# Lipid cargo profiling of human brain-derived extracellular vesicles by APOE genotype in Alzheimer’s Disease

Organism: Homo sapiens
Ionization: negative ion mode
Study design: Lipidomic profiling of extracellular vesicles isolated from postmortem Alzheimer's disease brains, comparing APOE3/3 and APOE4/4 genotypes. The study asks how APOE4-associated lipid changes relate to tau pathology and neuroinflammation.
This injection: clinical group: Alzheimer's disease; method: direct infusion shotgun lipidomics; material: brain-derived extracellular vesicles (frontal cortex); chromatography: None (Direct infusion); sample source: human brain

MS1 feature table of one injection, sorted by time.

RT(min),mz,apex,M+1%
1.95,819.519,7.1e4,-
1.95,890.687,7.0e4,-
1.95,752.501,6.7e4,-
1.95,556.305,6.7e4,-
1.95,811.569,6.7e4,-
1.95,880.499,6.5e4,-
1.95,814.597,6.3e4,-
1.95,860.657,6.3e4,-
1.95,788.583,6.1e4,-
1.95,717.528,6.0e4,-
1.95,602.530,5.9e4,-
1.95,794.568,5.8e4,-
1.95,592.362,5.8e4,-
1.95,826.490,5.7e4,-
1.95,881.520,5.7e4,-
1.96,720.860,6.0e4,-
1.96,728.906,5.9e4,-
1.96,917.541,5.6e4,-
1.96,851.659,5.6e4,-
1.98,627.532,6.6e4,-
1.99,710.952,4.8e4,-
1.99,784.505,4.8e4,-
1.99,898.509,4.8e4,-
1.99,768.958,4.7e4,-
1.99,812.509,3.9e4,-
2.00,890.933,3.9e4,-
2.03,728.906,4.6e4,-
2.04,604.951,4.0e4,-
2.04,599.320,3.9e4,-
2.05,859.431,3.9e4,-
2.06,570.879,3.9e4,-
2.06,832.608,3.7e4,-
2.07,934.945,5.0e4,-
2.07,672.588,4.3e4,-
2.07,859.628,3.1e4,-
2.08,943.429,4.2e4,-
2.08,687.608,3.8e4,-
2.10,761.517,2.1e5,-
2.10,841.580,2.0e5,-
2.10,922.658,1.9e5,-
2.10,844.608,1.3e5,-
2.10,627.476,1.3e5,-
2.10,641.351,9.5e4,-
2.10,851.564,8.9e4,-
2.10,934.539,8.8e4,-
2.10,794.951,7.6e4,-
2.10,658.572,6.9e4,-
2.10,767.939,6.0e4,-
2.13,792.555,1.5e5,-
2.13,804.538,1.4e5,-
2.13,875.613,1.4e5,-
2.13,858.626,1.3e5,-
2.13,843.596,1.2e5,-
2.13,749.534,1.2e5,-
2.13,821.535,1.2e5,-
2.13,695.414,1.2e5,-
2.13,729.545,1.1e5,-
2.13,806.532,1.1e5,-
2.13,798.553,1.1e5,-
2.13,882.514,1.0e5,-
2.13,814.525,1.0e5,-
2.13,784.509,9.5e4,-
2.13,800.509,8.8e4,-
2.13,919.676,8.8e4,-
2.13,797.534,8.7e4,-
2.13,949.530,8.5e4,-
2.13,598.433,8.4e4,-
2.13,725.513,7.5e4,-
2.13,898.509,7.2e4,-
2.15,930.635,1.5e5,-
2.15,744.520,1.3e5,-
2.15,596.357,1.1e5,-
2.15,686.605,1.1e5,-
2.15,795.519,1.0e5,-
2.15,754.576,1.0e5,-
2.15,607.363,9.7e4,-
2.15,818.629,9.7e4,-
2.15,651.388,9.7e4,-
2.15,751.529,9.5e4,-
2.15,818.490,9.4e4,-
2.15,708.438,9.3e4,68
2.15,743.488,8.1e4,-
2.15,837.623,8.1e4,-
2.15,660.554,7.9e4,-
2.15,599.321,7.8e4,-
2.15,818.533,7.4e4,-
2.15,624.955,6.4e4,-
2.15,852.577,2.2e5,56
2.15,931.520,2.2e5,53
2.15,701.532,2.2e5,-
2.15,850.637,2.1e5,63
2.15,564.330,2.1e5,44
2.15,842.593,2.1e5,-
2.15,630.496,2.1e5,-
2.15,900.625,2.0e5,-
2.15,573.485,2.0e5,-
2.15,744.556,2.0e5,49
2.15,812.582,1.9e5,55
2.15,754.539,1.9e5,42
2.15,863.640,1.9e5,-
2.15,725.495,1.9e5,77
2.15,740.501,1.9e5,56
2.15,763.570,1.8e5,-
2.15,763.553,1.8e5,68
2.15,772.551,1.8e5,39
2.15,913.582,1.8e5,48
2.15,833.520,1.8e5,-
2.15,710.623,1.7e5,65
2.15,685.610,1.7e5,-
2.15,558.284,1.7e5,-
2.15,713.494,1.7e5,93
2.15,631.489,1.7e5,-
2.15,602.519,1.6e5,-
2.15,655.508,1.6e5,-
2.15,580.326,1.5e5,-
2.15,670.592,1.5e5,49
2.15,725.477,1.5e5,-
2.15,973.839,1.5e5,-
2.15,933.536,1.5e5,-
2.15,780.569,1.5e5,44
2.15,627.560,1.4e5,-
2.15,825.580,1.4e5,-
2.15,712.487,1.4e5,70
2.15,780.534,1.4e5,55
2.15,738.504,1.4e5,75
2.15,626.529,1.4e5,-
2.15,619.417,1.3e5,63
2.15,556.318,1.3e5,-
2.15,941.922,1.3e5,-
2.15,842.628,1.3e5,-
2.15,575.482,1.3e5,-
2.15,558.333,1.3e5,-
2.15,757.503,1.2e5,-
2.15,563.336,1.2e5,-
2.15,562.315,1.2e5,-
2.15,795.597,1.2e5,-
2.15,668.576,1.2e5,-
2.15,991.918,1.2e5,-
2.15,636.352,1.2e5,-
2.15,776.438,1.2e5,-
2.15,727.529,1.2e5,-
2.15,876.432,1.2e5,-
2.15,582.284,1.1e5,-
2.15,760.552,1.1e5,-
2.15,807.503,1.1e5,-
2.15,832.645,1.1e5,-
2.15,821.632,1.1e5,-
2.15,743.543,1.0e5,-
2.15,571.497,1.0e5,-
2.15,681.579,9.9e4,-
2.15,828.577,9.9e4,-
2.15,909.427,9.6e4,129
2.15,852.506,9.3e4,-
2.15,901.547,8.7e4,-
2.15,567.446,8.7e4,-
2.15,564.295,8.2e4,-
2.15,724.487,8.1e4,113
2.15,968.946,8.0e4,-
2.15,830.629,8.0e4,-
2.15,798.566,7.8e4,-
2.15,717.528,7.7e4,-
2.15,808.527,7.7e4,-
2.15,803.582,7.5e4,-
2.15,631.508,7.5e4,-
2.15,756.518,7.3e4,-
2.15,592.362,7.3e4,-
2.15,585.435,7.3e4,-
2.15,778.903,6.2e4,-
2.15,602.530,6.2e4,-
2.16,926.934,2.1e5,-
2.16,660.449,1.3e5,54
2.16,976.425,1.3e5,-
2.16,843.436,1.3e5,-
2.16,826.435,1.3e5,-
2.16,658.239,1.3e5,-
2.16,654.560,1.2e5,-
2.16,819.520,1.2e5,81
2.16,826.517,1.2e5,-
2.16,684.946,1.2e5,-
2.16,721.504,1.0e5,-
2.16,818.549,1.0e5,-
2.16,737.510,1.0e5,-
2.16,960.937,1.0e5,-
2.16,959.425,9.9e4,98
2.16,714.302,9.8e4,-
2.16,575.948,9.0e4,-
2.16,723.498,9.0e4,-
2.16,769.504,8.7e4,-
2.16,910.940,8.1e4,-
2.16,650.944,8.0e4,-
2.16,630.208,7.6e4,-
2.16,556.305,7.5e4,-
2.16,694.475,7.5e4,-
2.16,600.533,7.5e4,-
2.16,741.943,6.9e4,-
2.16,688.950,5.7e4,-
2.16,890.934,5.5e4,-
2.20,986.918,5.5e4,-
2.21,804.939,2.6e4,-
2.22,794.567,5.1e4,-
